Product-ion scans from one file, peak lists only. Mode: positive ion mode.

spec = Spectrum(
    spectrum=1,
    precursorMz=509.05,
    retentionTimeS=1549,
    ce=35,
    peak_list=[(434.93, 100), (500.50, 19), (499.70, 10), (380.92, 9), (345.03, 9), (491.64, 8), (307.22, 3), (490.72, 3), (444.56, 3), (214.84, 2), (398.78, 2)]
)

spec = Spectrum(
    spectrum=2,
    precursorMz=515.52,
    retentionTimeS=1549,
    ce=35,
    peak_list=[(498.42, 100), (257.09, 44), (175.04, 39), (242.07, 30), (497.52, 30), (271.11, 20), (341.15, 18), (274.16, 15), (499.40, 9), (385.32, 8), (225.08, 8), (368.21, 7), (158.07, 7), (367.13, 6), (402.36, 6), (214.16, 6), (365.04, 6), (306.23, 5)]
)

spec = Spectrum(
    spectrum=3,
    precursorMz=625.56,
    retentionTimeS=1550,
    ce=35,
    peak_list=[(608.46, 100), (607.42, 60), (345.30, 13), (616.09, 12), (606.71, 11), (346.23, 10), (344.24, 9), (496.99, 9), (433.14, 8), (474.96, 6), (432.24, 6), (333.21, 5), (616.96, 5), (264.07, 5), (332.21, 4), (422.36, 4), (334.33, 4), (327.25, 3)]
)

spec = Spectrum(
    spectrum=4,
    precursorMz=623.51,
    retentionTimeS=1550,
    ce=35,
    peak_list=[(606.44, 100), (605.50, 50), (344.33, 29), (431.24, 15), (332.22, 12), (403.23, 10), (263.07, 9), (326.22, 8), (350.27, 6), (235.10, 6), (495.08, 6), (361.38, 5), (274.09, 4), (321.12, 4), (307.16, 4), (257.21, 4), (420.30, 4), (563.49, 3)]
)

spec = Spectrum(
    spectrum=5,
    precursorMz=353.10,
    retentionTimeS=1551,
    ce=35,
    peak_list=[(296.79, 100), (224.86, 88), (288.94, 62), (226.91, 55), (242.78, 44), (244.78, 37), (278.97, 17), (295.79, 17), (216.05, 17), (314.73, 17), (225.81, 16), (335.47, 16), (334.55, 16), (228.89, 14), (171.87, 13), (202.00, 13), (262.80, 13), (234.95, 11)]
)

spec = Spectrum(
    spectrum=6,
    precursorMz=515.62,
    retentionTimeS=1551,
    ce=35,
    peak_list=[(498.38, 100), (257.04, 47), (175.08, 38), (497.52, 33), (242.11, 28), (271.13, 19), (341.16, 19), (274.21, 15), (499.36, 14), (224.96, 8), (385.19, 7), (368.32, 6), (441.05, 6), (157.87, 6), (473.46, 6), (367.29, 6), (382.32, 5), (402.34, 5)]
)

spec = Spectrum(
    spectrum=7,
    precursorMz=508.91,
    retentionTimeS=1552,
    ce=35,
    peak_list=[(434.84, 100), (500.50, 21), (499.73, 19), (380.93, 11), (345.04, 11), (491.59, 9), (307.04, 5), (444.52, 5), (490.44, 4), (359.03, 3), (214.96, 3), (398.51, 3)]
)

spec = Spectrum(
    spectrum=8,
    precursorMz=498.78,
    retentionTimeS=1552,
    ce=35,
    peak_list=[(489.87, 100), (480.60, 4)]
)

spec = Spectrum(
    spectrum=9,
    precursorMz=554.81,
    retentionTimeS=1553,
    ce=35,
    peak_list=[(545.16, 100), (413.45, 27), (414.07, 17), (404.58, 14), (490.08, 12), (471.53, 9), (340.54, 8), (546.07, 7), (449.09, 6), (355.31, 6), (226.99, 6), (536.66, 5), (440.19, 4), (325.37, 4), (536.00, 3), (472.51, 3), (426.27, 2), (508.28, 2)]
)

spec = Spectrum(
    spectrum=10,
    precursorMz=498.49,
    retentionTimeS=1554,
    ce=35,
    peak_list=[(490.03, 100), (489.42, 56), (480.43, 6), (481.17, 3), (371.00, 2), (370.17, 2), (349.18, 2)]
)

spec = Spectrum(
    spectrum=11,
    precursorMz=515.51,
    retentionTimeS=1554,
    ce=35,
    peak_list=[(498.42, 100), (257.09, 60), (497.64, 51), (174.98, 38), (242.11, 31), (341.24, 21), (271.09, 21), (274.19, 15), (225.03, 10), (368.23, 7), (385.27, 7), (157.94, 7), (499.55, 7), (440.80, 7), (386.95, 6), (365.03, 6), (367.26, 6), (382.35, 6)]
)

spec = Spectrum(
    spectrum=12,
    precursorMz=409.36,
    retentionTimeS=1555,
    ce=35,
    peak_list=[(294.22, 100), (351.85, 44), (392.13, 22), (391.20, 20), (346.15, 17), (349.09, 11), (394.11, 11), (345.04, 10), (146.91, 8), (408.97, 8), (277.65, 7), (334.81, 7), (347.06, 7), (350.14, 7), (352.93, 6), (364.00, 6), (369.06, 6), (281.06, 6)]
)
